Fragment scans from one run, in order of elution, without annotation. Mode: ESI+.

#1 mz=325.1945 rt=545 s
(325.1954, 1.00) | (223.1660, 0.12) | (281.8850, 0.09) | (234.2267, 0.08) | (265.2585, 0.08) | (249.1722, 0.08) | (291.2023, 0.06) | (279.2036, 0.04) |
(323.1704, 0.03)

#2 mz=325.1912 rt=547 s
(309.1590, 1.00) | (241.7879, 0.63) | (213.0545, 0.45) | (263.1476, 0.36)

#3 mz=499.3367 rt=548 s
(499.3390, 1.00) | (248.1902, 0.05) | (322.1764, 0.05) | (463.4864, 0.05) | (261.0779, 0.04) | (269.2625, 0.04) | (370.3044, 0.04) | (375.2768, 0.04) |
(156.1384, 0.04) | (105.0738, 0.03)

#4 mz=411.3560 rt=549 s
(411.3549, 1.00) | (164.1334, 0.08) | (395.3666, 0.07) | (409.3488, 0.06) | (227.1189, 0.06) | (299.2221, 0.06) | (151.1462, 0.06) | (248.2438, 0.05) |
(123.1052, 0.05) | (355.2381, 0.05)

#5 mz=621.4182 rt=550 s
(619.4948, 1.00) | (619.4676, 0.96) | (619.5363, 0.56) | (619.4129, 0.51) | (291.9346, 0.25) | (171.1440, 0.24) | (618.4333, 0.23) | (302.8341, 0.22) |
(619.6346, 0.22) | (605.4835, 0.21)

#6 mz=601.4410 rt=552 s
(317.1696, 1.00) | (601.4382, 0.95) | (411.3632, 0.28) | (412.3727, 0.14) | (413.3714, 0.12) | (411.3129, 0.12) | (599.4293, 0.10) | (318.1668, 0.09) |
(319.1858, 0.09) | (261.2209, 0.07)

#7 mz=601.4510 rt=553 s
(411.3646, 1.00) | (317.1753, 0.78) | (319.1898, 0.41) | (412.3611, 0.28) | (365.1304, 0.26) | (599.5470, 0.19) | (598.4503, 0.17) | (245.1416, 0.16) |
(206.1634, 0.16) | (413.3214, 0.15)

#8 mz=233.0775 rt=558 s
(233.0758, 1.00) | (232.1656, 0.12) | (233.0212, 0.07)

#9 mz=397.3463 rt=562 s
(397.3406, 1.00) | (395.3444, 0.33) | (175.0953, 0.21) | (179.1761, 0.20) | (144.0950, 0.20) | (163.1072, 0.20) | (159.1044, 0.18) | (377.2931, 0.17) |
(111.1054, 0.15) | (221.2187, 0.15)

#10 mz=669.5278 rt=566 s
(669.5274, 1.00) | (365.1402, 0.10) | (667.5289, 0.09) | (228.2105, 0.08) | (386.2902, 0.06) | (652.6163, 0.06) | (384.3372, 0.05) | (326.2600, 0.05) |
(667.2668, 0.05) | (630.1317, 0.04)

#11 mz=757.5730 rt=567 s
(757.5822, 1.00) | (754.6096, 0.19) | (753.6006, 0.13) | (445.2365, 0.13) | (755.6019, 0.09) | (411.3587, 0.09) | (755.5300, 0.09) | (227.2070, 0.07) |
(229.2026, 0.07) | (233.1694, 0.06)

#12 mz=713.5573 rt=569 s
(713.5565, 1.00) | (99.0783, 0.10) | (233.1708, 0.09) | (175.1311, 0.09) | (227.2043, 0.08) | (709.5965, 0.08) | (711.5948, 0.07) | (117.0861, 0.06) |
(710.5904, 0.06) | (447.2822, 0.06)

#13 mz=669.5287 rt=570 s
(669.5291, 1.00) | (323.2278, 0.08) | (323.2635, 0.08) | (233.1467, 0.07) | (365.1113, 0.07) | (667.5742, 0.07) | (393.2430, 0.05) | (653.6177, 0.05) |
(239.2019, 0.05) | (215.1216, 0.05)

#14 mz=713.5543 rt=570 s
(713.5499, 1.00) | (117.0908, 0.20) | (711.5734, 0.19) | (175.1342, 0.15) | (505.3355, 0.11) | (710.5885, 0.11) | (233.1736, 0.10) | (621.4152, 0.09) |
(389.2053, 0.09) | (137.0861, 0.07)

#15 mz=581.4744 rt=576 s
(581.4725, 1.00) | (250.2606, 0.17) | (411.3402, 0.17) | (395.3632, 0.13) | (579.4329, 0.10) | (267.2622, 0.08) | (281.2422, 0.08) | (297.1798, 0.08) |
(564.5045, 0.08) | (413.3836, 0.07)

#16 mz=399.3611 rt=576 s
(399.3595, 1.00) | (369.1919, 0.12) | (177.1241, 0.09) | (111.1191, 0.07) | (397.3774, 0.07) | (161.1386, 0.07) | (121.0764, 0.07) | (325.2821, 0.06) |
(397.3315, 0.06) | (163.1391, 0.06)

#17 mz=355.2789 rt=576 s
(355.2773, 1.00) | (296.2315, 0.09) | (337.2792, 0.09) | (161.8800, 0.05)

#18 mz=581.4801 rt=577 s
(581.4749, 1.00) | (411.3598, 0.38) | (111.1134, 0.23) | (279.2246, 0.18) | (413.3601, 0.18) | (411.3137, 0.17) | (253.2114, 0.16) | (145.1019, 0.15) |
(395.3734, 0.14) | (123.1137, 0.13)

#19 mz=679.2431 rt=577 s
(365.1333, 1.00) | (337.1003, 0.48) | (366.1371, 0.18) | (338.1050, 0.12) | (283.2672, 0.10) | (677.5499, 0.09) | (677.5302, 0.08) | (677.5968, 0.06) |
(366.0580, 0.06) | (339.1026, 0.05)

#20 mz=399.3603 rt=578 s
(304.3095, 1.00) | (133.1074, 0.85) | (304.0954, 0.74) | (131.0856, 0.71) | (338.1112, 0.71) | (275.2693, 0.67) | (352.3269, 0.60) | (303.3051, 0.59) |
(284.2507, 0.58) | (355.6724, 0.58)

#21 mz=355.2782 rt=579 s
(355.2800, 1.00) | (331.3111, 0.12) | (222.0395, 0.10) | (267.0058, 0.08)

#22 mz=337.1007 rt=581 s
(337.1015, 1.00) | (153.0917, 0.02) | (189.0110, 0.02) | (303.2109, 0.02) | (335.2865, 0.01) | (162.8997, 0.01)

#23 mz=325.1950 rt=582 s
(325.1937, 1.00) | (323.2278, 0.15) | (206.1719, 0.13) | (263.8976, 0.12) | (322.0200, 0.10) | (241.8737, 0.09) | (261.8141, 0.09)

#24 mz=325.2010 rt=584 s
(325.2021, 1.00) | (236.9493, 0.22) | (137.0042, 0.17) | (279.9175, 0.16) | (210.8815, 0.16) | (251.9098, 0.13) | (261.8991, 0.07)

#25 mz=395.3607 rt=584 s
(337.0978, 1.00) | (133.1005, 0.86) | (195.1241, 0.49) | (377.1133, 0.49) | (214.1731, 0.48) | (161.1336, 0.47) | (377.3008, 0.44) | (334.2909, 0.43) |
(117.0665, 0.41) | (199.1450, 0.40)

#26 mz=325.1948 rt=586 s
(325.1942, 1.00) | (158.9380, 0.16) | (284.9126, 0.09) | (321.0212, 0.08) | (244.8426, 0.04)

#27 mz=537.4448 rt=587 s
(537.4478, 1.00) | (142.0611, 0.09) | (520.4099, 0.09) | (535.1561, 0.09) | (198.1212, 0.08) | (520.5507, 0.07) | (489.7155, 0.07) | (489.6917, 0.06) |
(303.8260, 0.06) | (381.7995, 0.05)

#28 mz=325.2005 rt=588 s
(279.9000, 1.00) | (267.1620, 0.91) | (301.0029, 0.86) | (243.8719, 0.79)

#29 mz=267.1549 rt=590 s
(265.1512, 1.00) | (224.1177, 0.53)

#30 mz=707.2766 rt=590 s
(365.1365, 1.00) | (366.1405, 0.20) | (365.0894, 0.18) | (311.2966, 0.13) | (201.1641, 0.09) | (705.5768, 0.09) | (396.3565, 0.08) | (312.3096, 0.08) |
(235.0262, 0.06) | (397.2870, 0.06)

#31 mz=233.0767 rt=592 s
(233.0767, 1.00) | (233.0383, 0.12) | (233.0103, 0.05) | (232.1460, 0.05) | (233.2841, 0.04)

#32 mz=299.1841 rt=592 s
(169.1633, 1.00) | (279.2273, 1.00) | (195.1311, 0.81)

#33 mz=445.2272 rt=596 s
(445.2335, 1.00) | (443.3141, 0.24) | (443.2068, 0.17) | (315.0952, 0.17) | (101.0745, 0.16) | (262.8693, 0.16) | (264.9215, 0.16) | (371.1430, 0.16) |
(242.9129, 0.15) | (288.0887, 0.12)

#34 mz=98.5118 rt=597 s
(96.0123, 1.00) | (88.0028, 0.97) | (97.0094, 0.89) | (87.0073, 0.55) | (89.9411, 0.36)

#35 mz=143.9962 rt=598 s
(132.9644, 1.00) | (122.0152, 0.75) | (121.9637, 0.75) | (117.9840, 0.68) | (84.9586, 0.58) | (115.9653, 0.37) | (134.9674, 0.35) | (132.9444, 0.33) |
(133.9759, 0.33) | (103.9568, 0.31)

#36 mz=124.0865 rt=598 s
(124.0887, 1.00) | (115.9664, 0.20) | (90.9486, 0.16) | (113.9618, 0.16) | (102.9556, 0.08) | (116.9711, 0.07) | (83.0645, 0.07) | (99.9479, 0.06) |
(81.9265, 0.05) | (114.9679, 0.05)

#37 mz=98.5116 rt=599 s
(87.0043, 1.00) | (93.0011, 0.39) | (96.0061, 0.27)

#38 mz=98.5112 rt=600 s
(98.5122, 1.00) | (96.0110, 0.52) | (87.0064, 0.41) | (78.5726, 0.11) | (87.3768, 0.04)

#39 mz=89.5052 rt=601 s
(87.0030, 1.00) | (77.9942, 0.10) | (86.0050, 0.05) | (88.0031, 0.04) | (87.0842, 0.02) | (87.0635, 0.02)

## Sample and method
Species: Homo sapiens
Acquired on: maXis
Sample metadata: treatment: decomposition of donor body outdoors; material: skin swab; clinical group: deceased; extract: 80% methanol; method: reverse phase C18, positive ESI, maXis II
Data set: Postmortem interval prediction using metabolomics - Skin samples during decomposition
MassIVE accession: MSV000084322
